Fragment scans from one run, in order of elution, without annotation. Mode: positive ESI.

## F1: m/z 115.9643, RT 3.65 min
strong (>30%): 57.9350 70.0654 74.9379
medium (5-30%): 74.9682 92.9483 115.9644

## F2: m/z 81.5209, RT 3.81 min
strong (>30%): 56.9651
medium (5-30%): 53.0389 79.0545
weak (<5%): 58.0461

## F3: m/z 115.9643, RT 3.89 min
strong (>30%): 57.9351 70.0655 74.9379
medium (5-30%): 92.9484

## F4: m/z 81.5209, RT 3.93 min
strong (>30%): 56.9651
medium (5-30%): 58.5048 67.5102
weak (<5%): 53.0388 76.5152

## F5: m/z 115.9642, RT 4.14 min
strong (>30%): 57.9351 70.0654 74.9379
medium (5-30%): 92.9484

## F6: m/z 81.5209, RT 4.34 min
strong (>30%): 56.9651
medium (5-30%): 53.0389 79.0545

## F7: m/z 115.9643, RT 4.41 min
strong (>30%): 70.0654
medium (5-30%): 56.9652 57.9351 74.9381 92.9485 98.0610

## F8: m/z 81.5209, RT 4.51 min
strong (>30%): 56.9651
medium (5-30%): 53.0391 79.0546

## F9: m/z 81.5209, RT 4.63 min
strong (>30%): 56.9651
medium (5-30%): 58.5049 67.5102 76.5158 79.0549
weak (<5%): 76.3908

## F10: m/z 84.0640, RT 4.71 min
strong (>30%): 56.0497 57.0531

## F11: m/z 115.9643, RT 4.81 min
strong (>30%): 70.0654
medium (5-30%): 57.9350 74.9379 92.9484 115.9641
weak (<5%): 71.0497

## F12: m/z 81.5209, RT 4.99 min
strong (>30%): 56.9650
medium (5-30%): 53.0390 79.0545
weak (<5%): 54.0343

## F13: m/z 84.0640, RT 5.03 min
strong (>30%): 56.0497 57.0531
medium (5-30%): 60.9580

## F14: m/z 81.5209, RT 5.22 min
strong (>30%): 56.9651
medium (5-30%): 79.0546
weak (<5%): 54.0341

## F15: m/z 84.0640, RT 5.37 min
strong (>30%): 56.0498 57.0532
medium (5-30%): 65.0911

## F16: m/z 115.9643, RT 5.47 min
strong (>30%): 70.0654
medium (5-30%): 57.9352 71.9069 74.9379 92.9482

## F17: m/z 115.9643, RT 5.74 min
strong (>30%): 70.0655 74.9380
medium (5-30%): 57.9352 92.9485

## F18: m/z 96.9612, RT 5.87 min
strong (>30%): 55.9347
medium (5-30%): 56.0497

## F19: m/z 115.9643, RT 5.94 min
strong (>30%): 57.9350 70.0654 74.9379
medium (5-30%): 92.9484

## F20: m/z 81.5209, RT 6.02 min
strong (>30%): 56.9651
weak (<5%): 79.0178 79.0547

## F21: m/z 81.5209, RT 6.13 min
strong (>30%): 56.9651
medium (5-30%): 58.5049 67.5101 76.5155
weak (<5%): 53.0388 79.0544

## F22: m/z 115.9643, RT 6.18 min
strong (>30%): 70.0654 74.9379
medium (5-30%): 57.9350 92.9484

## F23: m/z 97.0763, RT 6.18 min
strong (>30%): 55.9347
medium (5-30%): 56.0499 69.0453 97.0762

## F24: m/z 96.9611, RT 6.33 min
strong (>30%): 55.9346
medium (5-30%): 56.0497
weak (<5%): 69.0451 94.0291

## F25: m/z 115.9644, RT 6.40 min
strong (>30%): 70.0655 74.9379
medium (5-30%): 56.9652 57.9352 92.9484

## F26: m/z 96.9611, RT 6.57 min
strong (>30%): 55.9347
medium (5-30%): 56.0497

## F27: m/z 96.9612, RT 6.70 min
strong (>30%): 55.9347
medium (5-30%): 52.0807 56.0501 63.0818 66.9373
weak (<5%): 88.0232

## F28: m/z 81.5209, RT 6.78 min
strong (>30%): 56.9651
medium (5-30%): 76.5154
weak (<5%): 51.4046 52.6781 56.8505 61.7617 70.2172 79.9708

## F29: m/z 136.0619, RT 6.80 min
strong (>30%): 136.0619
medium (5-30%): 53.9394 65.0388 67.0293 91.0544 92.0246 94.0401 119.0354

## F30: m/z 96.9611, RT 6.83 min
strong (>30%): 55.9347
medium (5-30%): 55.0544 56.0498 70.0653

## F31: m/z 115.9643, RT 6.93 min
strong (>30%): 70.0654 74.9379
medium (5-30%): 57.9351 92.9482

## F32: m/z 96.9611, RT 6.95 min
strong (>30%): 55.9346
medium (5-30%): 56.0498 63.0208 76.0572

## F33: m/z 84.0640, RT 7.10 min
strong (>30%): 56.0497 57.0532

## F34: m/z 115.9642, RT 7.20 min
strong (>30%): 70.0654 74.9378
medium (5-30%): 57.9352 92.9484

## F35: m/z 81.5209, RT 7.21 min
strong (>30%): 56.9651
medium (5-30%): 76.5156
weak (<5%): 56.0104 57.3940 59.0491 63.3395 64.4782 71.2032

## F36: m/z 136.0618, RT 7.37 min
strong (>30%): 119.0353 136.0618
medium (5-30%): 53.9394 65.0389 67.0293 91.0546 92.0246

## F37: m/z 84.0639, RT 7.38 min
strong (>30%): 56.0498
medium (5-30%): 57.0532

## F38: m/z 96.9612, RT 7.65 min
strong (>30%): 55.9348
medium (5-30%): 56.0499 58.9402

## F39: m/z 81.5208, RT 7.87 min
strong (>30%): 56.9651
medium (5-30%): 58.5049 67.5102 76.5154
weak (<5%): 59.3761 64.7209 67.4066

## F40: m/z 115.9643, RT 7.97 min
strong (>30%): 70.0654
medium (5-30%): 57.9351 74.9378 92.9482

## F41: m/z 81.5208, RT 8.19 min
strong (>30%): 56.9651
medium (5-30%): 76.5154
weak (<5%): 50.4662 51.6269 55.7679 76.5105 78.4230

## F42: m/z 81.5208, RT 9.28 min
strong (>30%): 56.9651
weak (<5%): 53.0389 58.0625 66.0154

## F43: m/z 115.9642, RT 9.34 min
strong (>30%): 70.0654 74.9376
medium (5-30%): 57.9351 87.1137 92.9481

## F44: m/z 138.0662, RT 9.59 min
strong (>30%): 55.9346
medium (5-30%): 96.9609 111.0553 114.9717
weak (<5%): 70.0289

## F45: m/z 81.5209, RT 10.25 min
strong (>30%): 56.9651
weak (<5%): 54.9280 67.9153 79.0546

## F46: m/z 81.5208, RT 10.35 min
strong (>30%): 56.9650
medium (5-30%): 76.5155
weak (<5%): 79.0544

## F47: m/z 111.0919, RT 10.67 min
strong (>30%): 57.9351 88.0046 97.0100 111.0919
medium (5-30%): 56.9651 70.0656 74.9380 95.0123 97.9535 98.9618
weak (<5%): 55.0545 56.0499 70.0288 72.9375 89.9522 92.9485

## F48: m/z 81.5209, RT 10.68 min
strong (>30%): 56.9651
weak (<5%): 53.0389 79.0546

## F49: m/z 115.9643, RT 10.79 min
strong (>30%): 70.0654
medium (5-30%): 53.9470 57.9352 74.9379 81.0637

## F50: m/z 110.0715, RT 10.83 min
strong (>30%): 72.9374 87.0043 90.9481
medium (5-30%): 55.9348 69.0452 71.9406 99.9486 110.0718

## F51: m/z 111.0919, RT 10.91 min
strong (>30%): 57.9351 88.0046 97.0099 111.0920
medium (5-30%): 56.9649 70.0656 74.9379 84.9463 92.9482 98.9617
weak (<5%): 55.0545 56.0742 69.0452 70.0289 84.0811 97.9535 101.9370

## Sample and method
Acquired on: Orbitrap Fusion Lumos
Preparation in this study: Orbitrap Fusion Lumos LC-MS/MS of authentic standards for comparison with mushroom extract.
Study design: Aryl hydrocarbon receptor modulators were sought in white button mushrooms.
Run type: standard
Material: 2,2-dithiobis(benzothiazole)
Study: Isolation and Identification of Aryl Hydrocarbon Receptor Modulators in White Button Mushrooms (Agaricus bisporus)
